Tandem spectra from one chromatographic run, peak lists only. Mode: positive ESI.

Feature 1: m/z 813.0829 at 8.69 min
<mz>81.031 117.091 175.133 186.122 198.123 233.172 244.162 255.154 331.232 337.100 447.295 545.368 647.447 679.454 719.498 737.509 738.508 804.584 805.063 810.521 810.604 813.078</mz>
<h>9 41 32 18 8 10 9 8 8 9 11 10 8 12 10 11 8 9 15 8 11 100</h>

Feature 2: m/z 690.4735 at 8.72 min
<mz>81.031 99.078 117.091 143.980 157.122 167.101 190.901 206.122 206.145 215.163 351.722 550.499 606.464 643.437 661.521 679.493 681.442 687.141 687.508 688.002 688.510 690.471</mz>
<h>10 3 5 3 16 3 18 4 8 5 4 4 4 3 4 4 4 3 3 16 12 100</h>

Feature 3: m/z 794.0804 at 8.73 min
<mz>81.068 101.095 108.083 115.074 117.091 133.088 159.139 175.134 176.133 204.156 233.173 234.179 262.198 291.218 337.106 349.252 350.262 483.354 523.385 629.491 756.505 791.533</mz>
<h>8 14 12 9 76 9 11 100 12 28 71 15 25 16 15 9 9 9 11 9 14 13</h>

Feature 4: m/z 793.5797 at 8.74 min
<mz>87.042 99.079 108.083 117.091 146.116 173.116 175.133 204.152 224.168 231.161 233.175 234.178 262.200 291.216 320.236 337.110 407.300 744.850 745.513 789.552 790.536 791.546</mz>
<h>23 17 16 100 24 12 93 49 21 11 96 13 58 25 20 13 14 12 10 12 13 11</h>

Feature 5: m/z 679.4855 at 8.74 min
<mz>87.045 99.081 101.094 117.094 157.123 190.902 206.138 215.163 235.159 284.819 337.106 338.105 365.136 366.138 675.955 676.449 677.407</mz>
<h>4 8 5 7 12 4 8 7 7 5 57 13 100 25 13 13 24</h>

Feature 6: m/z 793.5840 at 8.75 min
<mz>99.081 101.096 115.074 117.090 118.094 145.105 175.132 186.134 190.907 204.156 233.175 262.189 291.216 291.716 291.839 349.263 463.329 689.465 744.863 747.466 788.857 791.545</mz>
<h>13 10 32 80 17 9 100 12 15 37 75 19 31 10 11 11 10 10 11 15 10 11</h>

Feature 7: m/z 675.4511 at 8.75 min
<mz>99.078 117.096 157.126 177.119 206.143 235.155 300.213 308.833 337.103 338.111 365.139 366.140 371.238 411.356 537.487 631.396 672.437 672.506 672.969 673.462 673.515 675.448</mz>
<h>7 8 6 8 12 8 7 8 39 7 100 9 8 6 7 7 6 8 15 10 12 77</h>

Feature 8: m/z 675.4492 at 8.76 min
<mz>81.029 87.042 99.080 101.094 117.090 157.124 175.132 203.124 206.142 233.174 235.159 287.202 337.108 338.111 365.079 365.134 366.141 652.453 672.507 672.975 673.481 675.452</mz>
<h>8 8 7 5 9 12 4 4 8 8 6 4 30 6 4 82 5 4 4 26 29 100</h>

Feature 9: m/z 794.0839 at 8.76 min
<mz>87.041 99.079 101.097 108.086 117.090 137.104 166.129 173.121 175.133 190.902 204.152 224.173 233.173 234.171 262.201 284.814 291.222 425.311 747.478 791.535 791.576 792.520</mz>
<h>14 32 37 23 98 19 15 15 100 20 32 19 94 30 42 15 21 21 17 20 33 17</h>

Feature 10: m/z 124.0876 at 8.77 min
<mz>84.042 116.973 124.087</mz>
<h>2 2 100</h>

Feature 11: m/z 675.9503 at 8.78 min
<mz>99.081 117.091 157.126 177.115 206.141 235.162 337.103 338.110 365.067 365.136 366.139 652.457 652.964 672.977 673.472 673.973 675.947</mz>
<h>6 9 7 8 6 10 45 5 5 100 10 9 4 18 33 10 80</h>

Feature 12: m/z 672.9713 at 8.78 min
<mz>81.030 87.045 99.080 131.040 150.098 157.123 177.118 197.006 233.176 264.189 278.021 322.735 365.137 380.240 411.267 425.359 651.619 669.437 669.935 670.453 670.948 672.978</mz>
<h>20 18 29 12 13 60 12 12 28 12 12 15 23 13 17 14 16 40 38 39 35 100</h>

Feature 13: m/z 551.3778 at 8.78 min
<mz>80.951 87.045 117.091 165.054 186.114 190.903 195.145 238.178 275.211 291.213 295.220 296.264 302.213 338.102 383.232 385.173 438.808 447.296 496.328 505.263 540.710 551.378</mz>
<h>16 43 22 19 16 19 21 16 18 17 17 44 19 24 16 19 19 23 32 19 23 100</h>

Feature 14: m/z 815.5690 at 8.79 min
<mz>117.091 157.115 175.134 190.904 215.142 233.173 244.170 273.188 337.106 447.290 505.343 622.428 679.456 737.508 763.829 795.554 811.625 812.065 812.571 813.085 813.586 815.562</mz>
<h>2 1 3 1 1 2 3 3 2 3 2 1 2 2 1 2 1 3 2 18 15 100</h>

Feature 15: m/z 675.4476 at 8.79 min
<mz>87.046 99.081 117.094 157.125 175.126 177.124 215.164 313.191 337.050 337.107 338.108 365.133 366.138 371.239 577.487 623.421 672.453 672.964 673.470 673.561 673.800 675.451</mz>
<h>11 6 10 7 4 5 4 4 6 21 5 45 8 3 3 4 4 20 15 5 3 100</h>

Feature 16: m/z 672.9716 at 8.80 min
<mz>99.080 116.078 117.095 157.122 167.077 177.119 215.170 234.173 235.161 281.266 333.206 337.107 365.138 512.690 587.374 644.482 652.450 669.441 669.935 670.432 671.005 672.976</mz>
<h>34 23 39 39 20 46 23 22 32 21 25 32 30 28 23 27 25 100 94 77 25 88</h>

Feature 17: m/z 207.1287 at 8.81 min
<mz>83.061 124.088 125.073 148.088 149.091 165.114 166.096</mz>
<h>5 28 8 38 5 100 36</h>

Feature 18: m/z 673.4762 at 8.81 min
<mz>81.035 99.080 117.088 157.105 157.124 206.144 244.172 283.182 293.697 337.105 365.146 411.361 624.419 652.961 654.929 669.921 670.447 670.933 671.002 671.457 671.511 673.474</mz>
<h>11 15 13 11 18 18 11 11 18 26 18 15 12 12 14 27 26 26 12 19 28 100</h>

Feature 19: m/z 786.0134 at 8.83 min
<mz>87.044 88.049 115.077 175.135 190.904 200.122 229.139 258.164 337.106 338.103 445.245 473.275 681.885 698.445 733.495 762.507 763.016 783.033 783.536 783.598 784.044 786.015</mz>
<h>36 6 8 7 7 5 6 11 5 5 6 6 6 5 6 8 12 32 33 12 11 100</h>

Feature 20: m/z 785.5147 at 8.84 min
<mz>87.044 101.100 117.091 137.104 200.123 229.141 243.157 255.160 258.169 313.196 365.132 411.355 698.958 762.521 763.021 781.574 782.061 782.576 783.038 783.536 783.864 785.515</mz>
<h>13 3 4 2 3 4 2 2 5 3 3 3 3 4 2 2 4 3 31 32 4 100</h>

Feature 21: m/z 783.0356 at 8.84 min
<mz>87.042 144.017 166.132 203.127 233.164 242.293 244.178 253.098 257.835 284.810 337.104 348.981 413.772 444.748 694.159 732.847 762.512 763.007 763.511 780.549 781.055 783.036</mz>
<h>61 15 21 16 18 13 19 15 17 19 29 20 16 14 15 16 50 33 22 23 17 100</h>

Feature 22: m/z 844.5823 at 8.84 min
<mz>149.952 313.197 337.105 338.109 350.288 365.137 389.252 684.647 756.476 768.562 795.547 808.008 821.544 840.859 840.912 841.222 841.574 841.888 842.102 842.250 842.599 844.582</mz>
<h>3 4 7 5 5 17 4 6 4 4 5 6 4 4 6 7 8 6 18 4 13 100</h>

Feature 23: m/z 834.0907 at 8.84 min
<mz>99.081 108.092 115.076 117.090 157.115 175.131 186.125 215.151 216.181 233.172 244.168 291.213 319.203 337.113 343.805 343.966 371.240 429.293 505.324 545.372 757.510 834.084</mz>
<h>15 13 16 100 13 53 14 21 12 32 50 22 13 25 12 13 15 12 12 13 14 16</h>

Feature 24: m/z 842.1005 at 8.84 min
<mz>87.045 117.091 175.138 221.154 233.177 337.106 338.110 349.263 360.247 365.134 447.294 478.434 479.993 535.102 718.640 756.484 757.473 836.582 839.243 839.917 840.138 840.599</mz>
<h>30 100 45 25 45 99 41 33 45 72 42 28 28 30 27 52 36 32 30 36 30 30</h>

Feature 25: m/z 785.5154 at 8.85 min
<mz>87.044 185.117 200.122 203.123 229.143 231.161 243.157 258.162 261.171 337.106 365.145 429.281 457.281 647.419 762.511 763.004 763.533 782.846 783.034 783.541 783.962 785.517</mz>
<h>14 3 4 3 3 2 2 3 4 6 2 2 3 2 3 5 2 2 26 36 2 100</h>

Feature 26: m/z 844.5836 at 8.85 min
<mz>81.029 117.090 175.133 233.174 244.168 331.237 337.107 360.756 365.135 418.298 505.328 738.518 821.069 840.469 841.238 841.598 841.885 842.107 842.236 842.601 842.923 844.583</mz>
<h>3 5 4 2 3 2 6 3 5 2 2 3 2 2 4 4 3 16 3 18 2 100</h>

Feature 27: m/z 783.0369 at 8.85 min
<mz>87.044 88.049 175.130 203.126 233.186 313.023 345.226 351.258 365.145 417.259 531.306 663.728 710.480 733.995 734.488 762.515 763.011 763.538 779.509 780.544 781.046 783.032</mz>
<h>60 14 10 13 7 7 6 6 8 7 10 7 10 8 6 32 17 8 12 18 8 100</h>

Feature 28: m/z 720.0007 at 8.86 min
<mz>81.031 90.975 99.081 108.086 117.091 175.115 175.135 206.138 224.171 229.143 233.180 293.206 322.735 372.242 403.034 417.236 478.096 717.021 717.517 718.020 718.488 719.995</mz>
<h>13 6 15 6 51 6 13 6 9 10 12 8 7 7 6 8 6 27 24 11 9 100</h>

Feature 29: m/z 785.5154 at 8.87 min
<mz>81.030 87.044 190.904 203.131 229.143 233.175 273.189 319.206 341.192 417.240 445.296 473.282 733.987 762.524 763.015 763.508 781.584 782.072 782.555 783.040 783.541 785.514</mz>
<h>3 10 1 3 2 2 1 1 1 1 1 1 2 2 7 3 2 1 1 28 27 100</h>

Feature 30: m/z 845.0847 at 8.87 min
<mz>117.090 157.106 186.128 233.177 313.208 365.135 447.295 503.317 545.379 621.406 833.590 834.104 840.881 841.218 841.265 841.563 841.918 842.101 842.601 843.112 843.558 845.083</mz>
<h>7 2 3 3 2 3 2 2 3 2 3 3 2 2 2 3 3 14 19 6 8 100</h>

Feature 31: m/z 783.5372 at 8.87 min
<mz>81.030 87.044 203.125 256.163 261.171 296.858 301.199 399.256 457.300 733.991 734.484 742.005 762.466 762.511 763.017 763.496 765.520 779.533 780.570 781.059 781.545 783.541</mz>
<h>6 68 10 9 6 6 9 6 9 7 6 7 6 35 24 8 9 8 23 21 10 100</h>

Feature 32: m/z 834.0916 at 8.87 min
<mz>81.031 87.046 101.093 117.090 118.095 175.131 186.126 215.149 233.143 233.174 244.164 273.188 302.208 302.707 313.196 337.106 360.247 389.247 447.289 505.333 735.481 795.549</mz>
<h>20 16 17 100 14 47 55 39 14 58 26 29 18 22 12 16 18 20 12 30 15 17</h>

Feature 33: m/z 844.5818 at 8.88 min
<mz>87.044 99.081 117.093 175.133 186.127 215.147 233.173 302.716 337.099 365.133 778.748 834.093 834.569 841.244 841.571 841.625 841.890 842.106 842.252 842.610 842.976 844.580</mz>
<h>2 1 4 4 1 2 1 1 2 1 1 1 1 2 2 1 1 22 1 19 1 100</h>

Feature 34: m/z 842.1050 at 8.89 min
<mz>81.031 87.045 117.089 175.134 186.124 233.177 244.164 302.201 337.102 387.249 503.324 505.332 507.024 563.388 680.458 737.501 739.524 757.020 839.214 839.622 839.868 842.112</mz>
<h>13 38 39 25 24 27 14 12 57 16 14 14 13 18 14 12 14 13 15 36 13 100</h>

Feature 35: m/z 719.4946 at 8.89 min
<mz>97.063 117.092 175.135 206.141 233.176 235.168 264.191 293.207 313.208 337.102 370.333 385.738 552.681 582.895 603.393 649.413 704.669 715.537 716.956 717.012 717.521 719.495</mz>
<h>4 5 5 3 5 5 5 3 5 3 3 5 3 3 3 3 3 4 3 20 12 100</h>

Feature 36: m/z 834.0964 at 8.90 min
<mz>81.031 87.045 115.078 117.091 157.104 175.133 186.125 215.146 233.175 244.166 264.180 273.188 291.217 302.211 331.226 337.105 349.259 447.292 505.335 563.381 679.457 795.564</mz>
<h>27 17 19 100 12 91 49 26 35 38 10 47 20 23 17 15 13 14 27 10 11 14</h>

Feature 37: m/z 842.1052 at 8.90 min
<mz>81.032 117.090 175.134 215.148 233.177 291.218 331.217 337.101 371.239 389.249 447.289 563.366 604.419 679.459 735.498 795.539 833.602 839.567 839.627 839.933 840.126 842.109</mz>
<h>11 48 14 11 20 8 15 12 9 8 13 9 9 9 13 13 12 9 13 8 12 100</h>

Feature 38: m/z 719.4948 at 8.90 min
<mz>81.029 99.079 115.076 117.091 145.082 157.122 175.135 204.149 206.141 215.164 233.168 244.173 291.215 337.109 494.328 621.431 679.454 703.642 708.988 717.007 717.520 719.492</mz>
<h>4 7 5 9 4 12 9 4 4 8 5 5 9 7 5 4 4 5 4 16 16 100</h>

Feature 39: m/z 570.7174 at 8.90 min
<mz>81.031 99.081 117.089 175.142 215.142 237.100 244.163 247.834 273.191 282.279 284.284 310.317 345.174 351.218 473.323 481.229 487.319 505.316 553.432 567.598 568.572 570.721</mz>
<h>7 7 7 9 10 6 6 6 11 11 5 9 6 6 6 6 6 7 6 19 21 100</h>

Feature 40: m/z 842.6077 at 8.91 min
<mz>81.030 99.079 117.092 175.134 233.179 244.168 273.190 302.206 337.097 447.285 465.345 505.338 563.368 622.420 679.466 833.613 834.091 839.613 840.123 840.246 841.103 842.601</mz>
<h>10 16 32 26 11 26 14 10 12 14 8 13 9 14 9 8 9 16 20 8 15 100</h>

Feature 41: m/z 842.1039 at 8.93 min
<mz>90.874 99.079 117.091 175.132 233.173 244.165 273.187 302.206 337.099 360.256 365.136 389.255 390.255 447.302 563.378 621.419 679.464 680.492 795.545 833.595 839.624 842.108</mz>
<h>10 10 21 24 14 11 9 8 14 9 8 13 8 16 21 10 15 8 8 10 10 100</h>

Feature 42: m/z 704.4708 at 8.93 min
<mz>87.043 115.076 117.091 146.114 157.121 167.047 233.178 258.166 332.255 338.112 365.087 365.137 366.138 539.343 590.392 602.096 661.110 681.470 682.982 701.996 702.493 704.474</mz>
<h>4 5 4 3 5 3 8 3 3 4 3 33 4 3 3 3 3 4 3 28 17 100</h>

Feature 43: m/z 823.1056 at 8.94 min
<mz>79.066 99.082 101.096 108.086 115.075 117.091 118.094 166.127 173.119 175.132 233.177 262.189 291.218 291.718 309.228 337.099 338.102 764.184 764.514 764.848 820.583 821.598</mz>
<h>12 33 20 28 28 96 16 16 16 100 63 23 31 12 16 16 14 20 13 14 16 28</h>

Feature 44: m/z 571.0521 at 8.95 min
<mz>117.090 157.103 186.122 206.140 282.284 282.306 283.291 284.291 301.313 306.212 310.315 311.313 312.321 313.314 328.344 389.259 553.370 562.942 567.566 569.346 569.409 571.052</mz>
<h>15 8 10 8 7 7 17 10 6 7 19 39 16 8 7 10 7 8 13 7 6 100</h>

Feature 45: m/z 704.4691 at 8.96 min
<mz>81.032 99.077 101.094 157.120 206.139 290.718 337.102 365.137 366.137 372.095 445.290 525.846 545.368 560.033 601.416 674.554 691.085 701.478 701.532 701.999 702.502 704.472</mz>
<h>9 5 4 5 7 3 4 30 8 4 3 3 3 3 3 3 3 5 3 31 19 100</h>

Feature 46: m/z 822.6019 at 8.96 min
<mz>87.044 99.080 108.084 115.073 117.092 157.121 175.135 190.900 204.153 224.176 231.161 233.177 262.196 273.208 291.218 337.121 349.267 587.547 763.815 764.169 764.524 820.563</mz>
<h>19 19 10 23 37 11 100 12 25 11 8 42 30 9 25 11 14 8 9 10 10 12</h>

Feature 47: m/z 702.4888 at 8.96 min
<mz>99.079 157.122 206.144 242.773 296.197 320.236 337.106 365.137 394.248 443.943 681.466 698.953 699.407 699.459 699.518 699.546 699.959 700.036 700.466 700.525 700.789 702.486</mz>
<h>28 37 36 21 31 22 54 76 20 21 33 100 25 65 33 34 74 33 25 23 23 57</h>

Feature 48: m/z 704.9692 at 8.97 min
<mz>81.031 117.092 123.105 157.118 215.144 235.164 264.178 291.205 293.211 353.230 365.137 366.142 367.139 371.158 701.464 701.555 701.626 701.990 702.310 702.485 702.994 704.972</mz>
<h>7 12 5 6 6 22 5 5 9 5 100 9 5 6 6 5 5 22 5 29 25 97</h>

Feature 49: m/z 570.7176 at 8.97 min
<mz>186.126 213.115 215.146 252.250 267.177 282.243 282.279 283.284 284.287 300.315 301.314 310.320 311.316 312.192 312.317 328.343 329.345 389.253 438.291 567.573 568.574 570.721</mz>
<h>11 7 11 7 11 10 22 49 19 9 11 18 36 7 27 23 7 9 11 72 27 100</h>

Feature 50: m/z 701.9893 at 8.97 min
<mz>87.045 97.092 157.121 206.146 233.178 264.181 365.090 365.136 469.308 486.684 622.174 663.657 681.473 696.496 697.476 698.448 698.948 699.455 699.650 699.983 700.483 701.991</mz>
<h>50 33 80 34 29 28 36 43 29 29 35 30 67 30 31 66 93 77 27 30 42 100</h>

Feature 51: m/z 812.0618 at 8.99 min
<mz>87.045 99.080 117.088 175.133 203.128 229.145 309.133 329.167 337.099 344.868 727.495 751.813 763.026 769.023 778.585 791.528 792.032 808.217 808.535 809.574 810.088 812.069</mz>
<h>61 15 14 15 12 14 11 11 14 11 22 11 13 12 11 28 44 11 15 20 16 100</h>

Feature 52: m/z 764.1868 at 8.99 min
<mz>87.043 115.074 117.091 186.126 233.174 287.176 305.871 337.103 389.250 438.285 525.854 545.356 554.365 737.496 748.852 761.192 761.862 762.175 762.209 762.427 762.543 764.194</mz>
<h>13 8 16 6 9 5 9 6 6 5 5 7 6 5 6 8 16 9 7 5 18 100</h>

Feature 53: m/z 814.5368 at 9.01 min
<mz>81.031 87.044 99.079 115.074 117.091 157.119 195.147 203.131 229.144 258.163 337.100 675.430 705.446 762.516 763.016 791.536 792.035 793.044 812.062 812.561 812.647 814.538</mz>
<h>3 11 2 2 2 2 2 3 2 3 5 2 2 2 2 6 4 3 34 29 3 100</h>

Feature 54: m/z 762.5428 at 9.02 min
<mz>81.027 87.042 101.070 101.096 115.077 157.103 166.126 175.129 189.137 247.175 325.890 331.178 364.250 445.220 447.296 467.312 468.315 525.347 554.872 676.477 760.544 762.534</mz>
<h>47 66 48 78 49 49 50 59 52 47 96 55 54 52 91 59 54 44 52 46 55 100</h>

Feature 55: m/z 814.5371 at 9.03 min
<mz>81.030 87.044 88.045 117.090 145.082 200.125 203.127 229.140 287.184 337.105 359.206 764.189 791.532 792.030 811.609 812.059 812.564 814.536</mz>
<h>2 9 2 3 2 3 4 3 2 4 2 3 7 3 2 23 38 100</h>

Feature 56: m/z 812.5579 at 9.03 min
<mz>81.032 87.044 115.080 145.084 175.127 203.132 284.713 287.189 337.105 417.244 457.278 661.441 727.487 763.518 791.527 792.036 792.541 809.557 809.601 810.077 810.583 812.559</mz>
<h>6 52 5 9 6 14 5 10 11 8 6 5 5 10 16 21 11 10 7 8 12 100</h>

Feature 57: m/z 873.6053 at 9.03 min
<mz>115.076 117.089 157.100 157.131 233.177 287.193 313.204 338.108 371.235 582.385 609.371 707.481 763.519 786.027 786.522 838.976 868.359 870.874 871.121 871.572 871.632 873.607</mz>
<h>4 5 4 8 8 3 5 3 3 3 3 4 3 4 3 3 3 3 13 7 18 100</h>

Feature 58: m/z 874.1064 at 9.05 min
<mz>103.073 117.092 175.128 176.139 204.157 233.172 244.175 291.214 302.199 337.110 338.100 359.253 679.468 697.548 796.547 870.615 871.127 871.632 872.133 872.395 872.582 874.102</mz>
<h>2 3 2 3 2 3 3 3 2 3 3 2 3 2 3 4 19 12 12 2 5 100</h>

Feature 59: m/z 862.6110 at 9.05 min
<mz>81.029 87.044 99.085 101.095 115.077 117.090 175.132 186.125 190.906 215.144 225.226 233.179 244.166 273.188 273.228 291.215 302.211 330.213 349.264 679.476 859.632 860.592</mz>
<h>11 22 18 11 24 100 92 47 21 45 12 43 31 34 12 14 25 11 17 13 12 16</h>

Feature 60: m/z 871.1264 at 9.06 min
<mz>99.081 108.081 157.119 175.135 177.118 233.172 337.109 340.255 365.141 366.131 389.260 407.296 559.518 563.377 574.368 680.477 785.131 785.996 787.037 795.545 868.780 871.131</mz>
<h>18 16 18 29 17 23 36 18 19 24 20 17 17 28 19 17 18 22 20 31 29 100</h>

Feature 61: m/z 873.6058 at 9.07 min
<mz>117.091 175.132 186.130 215.150 229.145 291.216 337.107 365.133 447.293 503.322 505.337 506.337 603.413 612.425 795.544 863.662 866.148 870.599 871.122 871.562 871.626 873.606</mz>
<h>2 3 2 1 1 2 1 1 1 1 1 1 1 1 2 1 1 2 20 1 24 100</h>

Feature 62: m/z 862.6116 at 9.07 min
<mz>81.030 99.077 101.095 115.077 117.091 175.133 176.138 186.125 215.143 233.176 234.179 244.166 264.180 273.186 291.219 302.211 302.708 389.254 447.301 545.369 563.381 737.512</mz>
<h>14 22 13 17 100 91 22 47 22 47 24 41 14 13 15 27 16 16 27 13 19 14</h>

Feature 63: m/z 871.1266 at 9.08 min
<mz>87.043 157.118 175.128 186.125 233.174 273.191 337.107 365.129 369.780 371.236 389.245 389.269 505.337 563.378 621.417 786.012 787.035 855.585 868.654 868.686 869.486 871.129</mz>
<h>8 9 8 7 13 8 13 13 8 15 8 8 8 13 9 9 12 9 8 8 8 100</h>

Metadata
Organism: Homo sapiens
MS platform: maXis
Sample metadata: material: feces
Title: Danone fermentation study
MassIVE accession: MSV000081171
